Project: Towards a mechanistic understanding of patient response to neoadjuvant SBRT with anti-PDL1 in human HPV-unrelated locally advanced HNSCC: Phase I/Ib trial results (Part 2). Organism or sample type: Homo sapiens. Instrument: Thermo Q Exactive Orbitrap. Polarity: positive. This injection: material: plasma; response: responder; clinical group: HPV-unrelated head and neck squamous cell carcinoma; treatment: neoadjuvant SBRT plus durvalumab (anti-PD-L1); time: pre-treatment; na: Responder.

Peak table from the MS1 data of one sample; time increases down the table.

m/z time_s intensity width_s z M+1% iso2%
96.922 197 8.7e3 12 - - -
154.990 197 7.7e3 40 - - -
140.903 197 6.5e3 12 - - -
203.933 197 6.2e3 10 - - -
172.956 197 6.1e3 14 - - -
840.524 197 6.1e3 5 1 34 40
163.001 197 5.8e3 13 - - -
158.964 197 5.6e3 9 - - -
786.657 197 4.9e3 10 - - -
143.118 197 4.8e3 17 - - -
162.907 197 4.7e3 12 - - -
512.466 197 4.5e3 7 - - -
125.084 197 4.1e3 8 - - -
199.180 197 3.8e3 27 - - -
140.068 197 3.5e3 9 - - -
771.570 197 3.3e3 6 - - -
798.539 197 3.0e3 14 - - -
258.980 197 3.0e3 8 - - -
216.922 197 2.5e3 12 - - -
550.627 197 2.5e3 21 - - -
206.894 197 2.3e3 7 - - -
774.598 197 2.2e3 7 - - -
179.064 197 1.9e3 12 - - -
783.516 197 1.7e3 7 - - -
144.838 197 1.5e3 3 - - -
443.334 198 2.2e3 10 - - -
157.988 198 2.0e3 6 - - -
196.017 198 1.8e3 10 - - -
152.082 199 8.1e3 6 - - -
757.621 199 2.9e3 5 - - -
430.375 199 2.4e3 8 - - -
666.602 199 2.3e3 9 - - -
226.951 199 2.0e3 13 - - -
399.308 199 1.8e3 6 - - -
78.031 199 1.5e3 4 - - -
81.045 199 1.6e5 2 1 4 -
113.071 199 1.1e5 6 1 5 -
140.082 199 1.1e5 6 1 6 -
99.055 199 5.7e4 2 - - -
100.063 199 3.8e4 3 - - -
110.020 199 2.6e4 33 - - -
98.071 199 2.5e4 2 - - -
71.060 199 2.3e4 2 - - -
138.066 199 1.8e4 3 - - -
124.050 199 1.5e4 3 - - -
136.087 199 1.4e4 3 - - -
125.071 199 1.3e4 13 - - -
161.082 199 1.3e4 3 1 11 -
110.071 199 1.1e4 2 - - -
100.039 199 1.0e4 3 - - -
72.044 199 1.0e4 8 - - -
137.082 199 9.6e3 3 - - -
108.055 199 9.2e3 2 - - -
120.055 199 8.4e3 10 - - -
148.087 199 6.9e3 4 - - -
96.055 199 6.3e3 8 - - -
175.098 199 6.1e3 3 - - -
160.074 199 6.0e3 8 - - -
165.077 199 5.7e3 9 - - -
123.055 199 5.4e3 4 - - -
76.039 199 5.4e3 4 - - -
218.103 199 5.3e3 5 - - -
154.097 199 5.0e3 5 - - -
135.079 199 4.7e3 11 - - -
153.089 199 4.7e3 6 - - -
111.522 199 4.7e3 6 - - -
200.093 199 4.3e3 4 - - -
193.108 199 4.1e3 3 - - -
164.101 199 4.1e3 4 - - -
174.090 199 4.0e3 15 - - -
150.066 199 3.9e3 4 - - -
177.077 199 3.9e3 3 - - -
224.011 199 3.5e3 8 - - -
231.928 199 3.5e3 7 - - -
206.103 199 3.2e3 4 - - -
180.096 199 3.2e3 11 - - -
141.066 199 3.1e3 9 - - -
840.519 199 2.9e3 7 - - -
79.021 199 2.6e3 22 - - -
126.066 199 2.6e3 5 - - -
120.102 199 2.5e3 11 - - -
205.108 199 2.0e3 4 - - -
190.902 199 1.9e3 11 - - -
158.986 199 1.9e3 6 - - -
86.060 199 1.9e3 6 - - -
165.925 199 1.9e3 6 - - -
85.067 199 1.5e3 7 - - -
213.983 200 5.9e3 16 - - -
198.862 200 4.0e3 11 - - -
139.086 200 2.6e3 9 - - -
762.504 200 2.3e3 7 - - -
129.958 200 2.3e3 21 - - -
753.587 200 2.2e3 6 - - -
240.232 200 2.1e3 19 - - -
751.572 200 2.1e3 5 - - -
256.263 200 1.7e3 6 - - -
106.000 200 2.6e3 13 - - -
724.525 200 2.3e3 5 - - -
836.668 200 1.8e3 7 - - -
85.076 201 6.0e3 4 - - -
68.050 201 5.2e3 6 - - -
196.865 201 3.7e3 8 - - -
181.930 201 3.5e3 10 - - -
135.003 201 1.9e3 4 - - -
785.085 201 1.6e3 6 - - -
85.040 201 3.1e4 6 - - -
100.063 201 2.9e4 5 - - -
87.055 201 3.9e3 9 - - -
468.420 201 2.0e3 10 - - -
104.024 201 1.6e3 5 - - -
366.373 202 1.7e4 5 1 33 -
164.998 202 1.9e3 10 - - -
112.518 202 1.8e3 6 - - -
163.098 202 2.8e4 6 - - -
137.082 202 6.3e3 7 - - -
179.933 202 5.9e3 9 - - -
148.935 202 3.3e3 13 - - -
175.954 202 2.8e3 16 - - -
130.095 202 2.5e3 26 - - -
82.052 202 1.7e3 6 - - -
179.093 203 3.8e4 6 - - -
122.071 203 2.4e4 8 - - -
84.057 203 1.3e4 9 - - -
122.924 203 9.8e3 6 - - -
149.082 203 9.1e3 2 - - -
107.967 203 6.4e3 13 - - -
135.066 203 6.0e3 8 - - -
202.109 203 3.3e3 6 - - -
809.649 203 2.1e3 14 - - -
151.074 203 1.9e3 3 - - -
182.985 203 9.3e3 30 - - -
284.294 203 6.1e3 3 - - -
740.521 203 4.2e3 11 - - -
112.021 203 2.9e3 14 - - -
336.326 203 2.5e3 8 - - -
272.258 203 2.3e3 4 - - -
91.504 203 2.3e3 9 - - -
98.512 203 2.0e3 8 - - -
227.154 203 2.0e3 14 - - -
631.802 203 1.9e3 6 - - -
744.587 203 1.8e3 4 - - -
123.100 203 1.6e3 4 - - -
121.966 204 1.7e4 25 - - -
174.957 204 7.9e3 16 - - -
205.017 204 3.9e3 12 - - -
176.953 204 3.5e3 12 - - -
148.987 204 2.1e3 11 - - -
116.070 204 1.9e3 6 - - -
90.091 204 1.9e3 24 - - -
116.082 204 1.7e3 5 - - -
198.185 204 1.5e3 4 - - -
310.310 204 5.4e4 3 1 24 -
795.068 204 2.8e3 7 - - -
766.536 204 2.5e3 12 - - -
770.600 204 1.9e3 5 - - -
225.138 204 1.8e3 9 - - -
138.995 205 3.6e3 5 - - -
103.955 205 1.7e5 8 1 3 45
81.045 205 8.6e4 2 - - -
140.082 205 7.0e4 2 - - -
163.098 205 2.1e4 5 - - -
166.097 205 1.7e4 29 1 12 -
71.060 205 1.3e4 2 - - -
79.990 205 9.1e3 3 - - -
370.355 205 6.3e3 3 - - -
111.522 205 5.3e3 8 - - -
115.086 205 3.8e3 8 - - -
106.950 205 3.7e3 6 - - -
116.143 205 3.7e3 15 - - -
110.522 205 3.2e3 9 - - -
121.063 205 3.0e3 7 - - -
155.154 205 2.8e3 3 - - -
132.102 205 2.7e3 15 - - -
91.006 205 2.7e3 6 - - -
147.066 205 2.5e3 4 - - -
150.103 205 2.5e3 4 - - -
724.526 205 2.4e3 3 - - -
299.110 205 1.9e3 5 - - -
195.123 205 1.6e3 3 - - -
78.031 205 1.6e3 5 - - -
124.087 206 3.3e5 51 - - -
102.091 206 5.8e4 21 - - -
100.076 206 2.9e4 49 - - -
136.022 206 2.5e4 23 - - -
104.107 206 2.5e4 2 - - -
114.091 206 2.5e4 37 - - -
147.977 206 1.6e4 24 - - -
88.076 206 1.6e4 34 - - -
84.044 206 1.4e4 18 - - -
158.998 206 1.1e4 26 - - -
135.084 206 6.6e3 14 - - -
158.154 206 6.5e3 17 - - -
128.107 206 6.4e3 7 - - -
116.107 206 5.7e3 15 - - -
359.240 206 4.7e3 3 - - -
200.070 206 4.4e3 15 - - -
135.117 206 3.3e3 5 - - -
333.334 206 3.0e3 15 - - -
130.086 206 2.7e3 3 - - -
151.123 206 2.3e3 14 - - -
